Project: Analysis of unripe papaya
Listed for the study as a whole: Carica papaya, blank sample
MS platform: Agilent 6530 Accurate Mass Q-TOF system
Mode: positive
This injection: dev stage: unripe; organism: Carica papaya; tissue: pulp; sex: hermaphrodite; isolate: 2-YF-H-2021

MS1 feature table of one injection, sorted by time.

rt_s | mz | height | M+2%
138 | 381.078 | 1.9e3 | -
138 | 143.033 | 1.6e3 | -
138 | 383.163 | 1.6e3 | -
138 | 201.130 | 1.6e3 | -
138 | 326.109 | 1.4e3 | -
138 | 473.086 | 1.4e3 | -
138 | 237.967 | 1.3e3 | -
138 | 339.058 | 3.6e3 | -
138 | 268.096 | 2.8e3 | -
138 | 172.095 | 2.7e3 | -
138 | 226.071 | 2.5e3 | -
139 | 325.114 | 2.2e3 | -
139 | 259.096 | 2.1e3 | -
139 | 292.114 | 2.1e3 | -
139 | 244.029 | 1.6e3 | -
139 | 241.079 | 1.5e3 | -
139 | 324.128 | 1.4e3 | -
139 | 441.020 | 2.4e3 | -
139 | 370.014 | 1.3e3 | -
139 | 338.159 | 3.3e3 | -
139 | 300.119 | 1.7e3 | -
139 | 221.066 | 1.6e3 | -
139 | 428.175 | 1.5e3 | -
139 | 134.066 | 1.5e3 | -
139 | 207.059 | 2.6e3 | -
139 | 323.141 | 2.6e3 | -
139 | 168.019 | 1.9e3 | -
140 | 238.077 | 3.9e3 | -
140 | 330.057 | 3.4e3 | -
140 | 425.040 | 3.1e3 | -
140 | 192.056 | 3.1e3 | -
140 | 296.122 | 4.1e3 | -
140 | 264.115 | 2.6e3 | -
140 | 324.008 | 1.9e3 | -
140 | 473.078 | 1.4e3 | -
140 | 267.125 | 3.9e3 | -
140 | 395.161 | 2.9e3 | -
140 | 244.025 | 2.2e3 | -
140 | 205.056 | 1.7e3 | -
140 | 136.023 | 1.4e3 | -
140 | 155.019 | 1.3e3 | -
140 | 248.110 | 4.4e3 | -
140 | 131.002 | 3.3e3 | -
140 | 184.072 | 1.9e3 | -
140 | 152.053 | 1.7e3 | -
140 | 217.022 | 1.7e3 | -
140 | 123.050 | 1.5e3 | -
140 | 236.112 | 1.4e3 | -
140 | 237.971 | 1.4e3 | -
140 | 267.062 | 1.3e3 | -
141 | 189.041 | 4.2e3 | -
141 | 277.034 | 1.7e3 | -
141 | 204.085 | 1.6e3 | -
141 | 221.062 | 1.4e3 | -
141 | 273.087 | 1.4e3 | -
141 | 266.253 | 1.3e3 | -
141 | 277.972 | 3.8e3 | -
141 | 259.091 | 2.7e3 | -
141 | 176.107 | 2.4e3 | -
141 | 143.035 | 1.9e3 | -
141 | 220.083 | 1.6e3 | -
141 | 203.051 | 4.0e3 | -
141 | 339.060 | 3.2e3 | -
141 | 324.012 | 2.1e3 | -
141 | 161.045 | 1.5e3 | -
141 | 237.966 | 1.6e3 | -
142 | 306.997 | 4.4e3 | -
142 | 192.057 | 2.1e3 | -
142 | 110.009 | 2.1e3 | -
142 | 168.015 | 1.8e3 | -
142 | 435.031 | 3.4e3 | -
142 | 451.009 | 1.5e3 | -
142 | 499.111 | 1.4e3 | -
142 | 151.040 | 1.5e3 | -
142 | 267.056 | 1.4e3 | -
142 | 273.097 | 1.3e3 | -
142 | 310.124 | 3.2e3 | -
142 | 263.015 | 3.1e3 | -
142 | 487.056 | 1.9e3 | -
143 | 198.024 | 3.3e3 | -
143 | 101.015 | 1.7e3 | -
143 | 471.087 | 4.2e3 | -
143 | 101.017 | 1.7e3 | -
143 | 203.049 | 4.4e3 | -
143 | 301.007 | 1.9e3 | -
143 | 128.952 | 1.5e3 | -
144 | 143.034 | 2.3e3 | -
144 | 247.035 | 1.8e3 | -
144 | 250.045 | 1.7e3 | -
144 | 186.079 | 1.3e3 | -
144 | 250.128 | 2.7e3 | -
144 | 303.021 | 2.4e3 | -
144 | 238.077 | 2.4e3 | -
144 | 291.118 | 2.3e3 | -
144 | 100.008 | 1.5e3 | -
144 | 254.967 | 3.5e3 | -
144 | 409.178 | 1.7e3 | -
144 | 273.089 | 1.3e3 | -
144 | 131.000 | 2.8e3 | -
144 | 208.062 | 2.1e3 | -
145 | 215.039 | 1.5e3 | -
145 | 360.152 | 2.8e3 | -
145 | 146.026 | 2.4e3 | -
145 | 148.069 | 1.4e3 | -
145 | 470.144 | 3.2e3 | -
145 | 487.064 | 1.6e3 | -
145 | 437.031 | 1.4e3 | -
145 | 413.122 | 1.8e3 | -
145 | 126.041 | 1.7e3 | -
146 | 154.007 | 4.1e3 | -
146 | 203.002 | 4.0e3 | -
146 | 286.919 | 1.4e3 | -
146 | 248.114 | 2.9e3 | -
146 | 368.008 | 2.0e3 | -
146 | 282.131 | 1.9e3 | -
146 | 294.111 | 1.7e3 | -
146 | 241.971 | 1.4e3 | -
146 | 472.093 | 1.6e3 | -
146 | 330.059 | 1.5e3 | -
146 | 215.044 | 1.5e3 | -
146 | 404.975 | 1.4e3 | -
146 | 254.968 | 3.5e3 | -
146 | 435.035 | 2.9e3 | -
146 | 157.011 | 2.1e3 | -
146 | 192.058 | 1.6e3 | -
147 | 207.059 | 2.3e3 | -
147 | 301.012 | 1.8e3 | -
147 | 441.017 | 1.8e3 | -
147 | 217.022 | 1.7e3 | -
147 | 208.063 | 1.4e3 | -
147 | 199.025 | 1.4e3 | -
147 | 292.020 | 4.1e3 | -
147 | 160.029 | 2.8e3 | -
147 | 267.127 | 2.6e3 | -
147 | 186.077 | 1.7e3 | -
147 | 338.158 | 1.5e3 | -
147 | 199.096 | 1.4e3 | -
147 | 128.040 | 1.4e3 | -
148 | 360.146 | 3.0e3 | -
148 | 275.094 | 2.4e3 | -
148 | 183.047 | 1.8e3 | -
148 | 154.009 | 3.7e3 | -
148 | 388.991 | 2.7e3 | -
148 | 277.969 | 2.1e3 | -
148 | 181.088 | 1.4e3 | -
148 | 481.070 | 1.4e3 | -
148 | 471.084 | 4.0e3 | -
148 | 238.082 | 2.0e3 | -
148 | 144.064 | 1.9e3 | -
148 | 301.012 | 1.7e3 | -
148 | 332.960 | 1.6e3 | -
149 | 200.040 | 2.3e3 | -
149 | 146.025 | 2.3e3 | -
149 | 250.126 | 2.2e3 | -
149 | 184.071 | 1.9e3 | -
149 | 148.064 | 1.8e3 | -
149 | 136.025 | 1.4e3 | -
149 | 425.041 | 2.7e3 | -
149 | 291.113 | 1.8e3 | -
149 | 368.002 | 1.8e3 | -
149 | 101.017 | 1.6e3 | -
149 | 152.020 | 4.0e3 | -
149 | 219.027 | 3.4e3 | -
149 | 435.029 | 3.0e3 | -
149 | 176.109 | 1.4e3 | -
149 | 404.969 | 1.4e3 | -
149 | 160.031 | 3.1e3 | -
149 | 137.026 | 1.7e3 | -
149 | 217.021 | 1.7e3 | -
150 | 227.144 | 2.5e3 | -
150 | 250.040 | 1.4e3 | -
150 | 261.062 | 1.3e3 | -
150 | 319.045 | 1.3e3 | -
150 | 338.062 | 2.7e3 | -
150 | 168.016 | 1.6e3 | -
150 | 186.075 | 1.5e3 | -
150 | 215.041 | 1.4e3 | -
150 | 204.083 | 1.4e3 | -
150 | 113.964 | 3.1e3 | -
150 | 219.024 | 3.0e3 | -
150 | 247.032 | 1.7e3 | -
150 | 111.003 | 1.6e3 | -
151 | 368.007 | 1.6e3 | -
151 | 82.015 | 1.5e3 | -
151 | 162.075 | 1.6e3 | -
151 | 353.037 | 2.5e3 | -
151 | 192.053 | 2.0e3 | -
151 | 487.062 | 1.7e3 | -
152 | 169.036 | 4.2e3 | -
152 | 143.031 | 2.3e3 | -
152 | 207.052 | 2.2e3 | -
152 | 126.039 | 1.8e3 | -
152 | 294.104 | 1.8e3 | -
152 | 368.002 | 1.8e3 | -
152 | 199.027 | 1.4e3 | -
152 | 237.968 | 1.4e3 | -
152 | 215.038 | 1.8e3 | -
152 | 126.042 | 1.5e3 | -
152 | 221.063 | 2.7e3 | -
152 | 310.121 | 2.1e3 | -
152 | 296.121 | 1.9e3 | -
152 | 263.127 | 1.4e3 | -
153 | 189.119 | 1.5e3 | -
153 | 291.111 | 1.3e3 | -
153 | 151.042 | 2.3e3 | -
153 | 219.025 | 3.5e3 | -
153 | 152.023 | 2.9e3 | -
153 | 247.035 | 1.6e3 | -
153 | 250.123 | 1.6e3 | -
153 | 128.035 | 1.4e3 | -
154 | 337.160 | 4.4e3 | -
154 | 150.058 | 3.1e3 | -
154 | 259.093 | 1.7e3 | -
154 | 248.111 | 3.1e3 | -
154 | 338.066 | 2.1e3 | -
154 | 192.055 | 2.2e3 | -
154 | 200.039 | 2.0e3 | -
154 | 277.103 | 2.6e3 | -
155 | 277.031 | 2.9e3 | -
155 | 267.124 | 2.6e3 | -
155 | 181.090 | 1.3e3 | -
155 | 360.148 | 2.3e3 | -
156 | 242.132 | 1.4e3 | -
156 | 168.050 | 1.7e3 | -
156 | 247.089 | 1.4e3 | -
157 | 301.008 | 1.6e3 | -
157 | 189.119 | 1.4e3 | -
157 | 151.046 | 2.2e3 | -
157 | 207.052 | 1.9e3 | -
157 | 261.057 | 1.7e3 | -
157 | 259.091 | 1.4e3 | -
158 | 183.049 | 2.3e3 | -
158 | 158.004 | 1.8e3 | -
158 | 265.023 | 1.4e3 | -
159 | 301.013 | 1.6e3 | -
159 | 218.137 | 1.4e3 | -
159 | 360.145 | 2.3e3 | -
159 | 249.046 | 3.5e3 | -
159 | 168.050 | 2.2e3 | -
159 | 242.136 | 2.0e3 | -
160 | 238.076 | 1.3e3 | -
160 | 275.096 | 1.7e3 | -
161 | 198.030 | 1.9e3 | -
161 | 280.995 | 1.4e3 | -
161 | 147.030 | 1.7e3 | -
161 | 250.126 | 1.5e3 | -
161 | 264.104 | 1.3e3 | -
161 | 224.077 | 3.7e3 | -
161 | 157.013 | 2.5e3 | -
161 | 200.042 | 1.8e3 | -
162 | 192.057 | 1.6e3 | -
162 | 320.087 | 1.5e3 | -
162 | 395.067 | 2.0e3 | -
162 | 277.034 | 2.0e3 | -
162 | 207.059 | 1.9e3 | -
163 | 143.024 | 1.8e3 | -
163 | 275.092 | 1.8e3 | -
163 | 193.034 | 1.8e3 | -
163 | 326.124 | 1.7e3 | -
163 | 277.102 | 2.1e3 | -
163 | 310.107 | 2.0e3 | -
163 | 248.112 | 1.9e3 | -
163 | 198.033 | 1.8e3 | -
163 | 314.096 | 1.5e3 | -
164 | 330.056 | 1.5e3 | -
164 | 470.144 | 3.0e3 | -
164 | 158.002 | 2.1e3 | -
164 | 182.986 | 1.6e3 | -
164 | 224.080 | 3.0e3 | -
164 | 200.127 | 2.1e3 | -
164 | 296.124 | 1.6e3 | -
164 | 130.083 | 1.3e3 | -
165 | 287.979 | 1.7e3 | -
165 | 207.057 | 2.1e3 | -
165 | 128.952 | 1.6e3 | -
166 | 275.098 | 2.8e3 | -
166 | 330.060 | 1.7e3 | -
166 | 152.032 | 1.5e3 | -
166 | 203.001 | 2.4e3 | -
166 | 143.024 | 1.6e3 | -
167 | 224.084 | 2.2e3 | -
167 | 193.038 | 2.1e3 | -
167 | 198.029 | 1.4e3 | -
167 | 238.075 | 1.9e3 | -
167 | 280.997 | 1.5e3 | -
167 | 139.004 | 2.3e3 | -
167 | 314.093 | 2.2e3 | -
167 | 287.979 | 1.5e3 | -
167 | 219.024 | 1.5e3 | -
168 | 248.113 | 1.6e3 | -
168 | 149.953 | 2.0e3 | -
168 | 238.072 | 2.3e3 | -
168 | 115.040 | 1.6e3 | -
169 | 251.066 | 3.3e3 | -
169 | 157.012 | 1.9e3 | -
169 | 267.125 | 1.4e3 | -
169 | 162.072 | 1.3e3 | -
169 | 122.965 | 1.7e3 | -
169 | 189.037 | 3.2e3 | -
169 | 150.056 | 1.5e3 | -
169 | 219.027 | 1.6e3 | -
170 | 138.053 | 1.5e3 | -
170 | 115.038 | 1.5e3 | -
171 | 125.986 | 2.1e3 | -
171 | 186.075 | 1.4e3 | -
171 | 307.584 | 1.9e3 | -
171 | 277.033 | 1.3e3 | -
171 | 251.068 | 3.7e3 | -
171 | 168.050 | 2.2e3 | -
171 | 198.029 | 1.4e3 | -
172 | 250.043 | 1.4e3 | -
172 | 360.152 | 1.3e3 | -
172 | 125.990 | 2.0e3 | -
172 | 265.020 | 1.6e3 | -
172 | 144.064 | 1.4e3 | -
172 | 309.127 | 2.4e3 | -
172 | 158.002 | 1.6e3 | -
173 | 151.035 | 3.7e3 | -
173 | 168.053 | 2.0e3 | -
173 | 122.966 | 1.6e3 | -
173 | 96.961 | 1.5e3 | -
173 | 182.987 | 1.4e3 | -
173 | 249.048 | 2.9e3 | -
173 | 143.018 | 1.5e3 | -
173 | 224.081 | 1.7e3 | -
173 | 112.007 | 1.7e3 | -
173 | 207.053 | 1.6e3 | -
174 | 130.970 | 1.9e3 | -
174 | 149.954 | 2.0e3 | -
174 | 308.093 | 1.9e3 | -
174 | 265.025 | 1.4e3 | -
174 | 131.049 | 1.8e3 | -
175 | 274.091 | 2.3e3 | -
175 | 360.146 | 1.6e3 | -
176 | 307.083 | 3.7e3 | -
176 | 122.964 | 1.7e3 | -
176 | 152.036 | 1.5e3 | -
176 | 151.950 | 1.4e3 | -
176 | 162.076 | 1.4e3 | -
176 | 307.088 | 3.2e3 | -
176 | 150.058 | 2.6e3 | -
176 | 189.037 | 2.3e3 | -
176 | 96.962 | 1.6e3 | -
176 | 337.163 | 1.5e3 | -
176 | 182.985 | 1.4e3 | -
176 | 200.127 | 1.6e3 | -
176 | 182.983 | 1.6e3 | -
177 | 198.091 | 4.2e3 | -
177 | 158.150 | 1.8e3 | -
177 | 158.002 | 1.4e3 | -
177 | 351.176 | 2.2e3 | -
177 | 469.139 | 1.9e3 | -
177 | 413.123 | 1.3e3 | -
177 | 147.030 | 4.0e3 | -
177 | 111.009 | 3.6e3 | -
178 | 287.978 | 3.8e3 | -
178 | 256.030 | 3.0e3 | -
178 | 219.135 | 2.0e3 | -
178 | 218.139 | 1.7e3 | -
178 | 215.017 | 1.6e3 | -
178 | 395.076 | 2.3e3 | -
178 | 193.132 | 1.9e3 | -
178 | 438.979 | 1.9e3 | -
178 | 230.987 | 1.7e3 | -
178 | 166.122 | 1.6e3 | -
178 | 409.029 | 1.6e3 | -
178 | 250.039 | 3.4e3 | -
178 | 184.087 | 1.5e3 | -
178 | 157.014 | 3.3e3 | -
178 | 284.100 | 3.2e3 | -
178 | 250.042 | 3.0e3 | -
178 | 422.215 | 2.9e3 | -
178 | 410.170 | 1.6e3 | -
179 | 193.035 | 4.3e3 | -
179 | 289.060 | 3.9e3 | -
179 | 184.132 | 3.7e3 | -
179 | 152.055 | 3.0e3 | -
179 | 200.055 | 2.7e3 | -
179 | 84.045 | 2.6e3 | -
179 | 315.093 | 2.2e3 | -
179 | 233.147 | 1.8e3 | -
179 | 162.075 | 1.6e3 | -
179 | 438.984 | 1.6e3 | -
179 | 244.154 | 1.5e3 | -
179 | 273.052 | 1.4e3 | -
179 | 123.044 | 4.2e3 | -
179 | 407.030 | 4.1e3 | -
179 | 248.146 | 3.4e3 | -
179 | 381.186 | 2.8e3 | -
179 | 190.107 | 2.1e3 | -
179 | 119.049 | 1.8e3 | -
179 | 175.105 | 1.7e3 | -
179 | 390.210 | 1.7e3 | -
179 | 113.034 | 1.4e3 | -
179 | 362.141 | 1.3e3 | -
179 | 409.183 | 2.3e3 | -
179 | 395.197 | 2.2e3 | -
179 | 206.101 | 2.6e3 | -
179 | 260.158 | 2.4e3 | -
179 | 204.020 | 2.2e3 | -
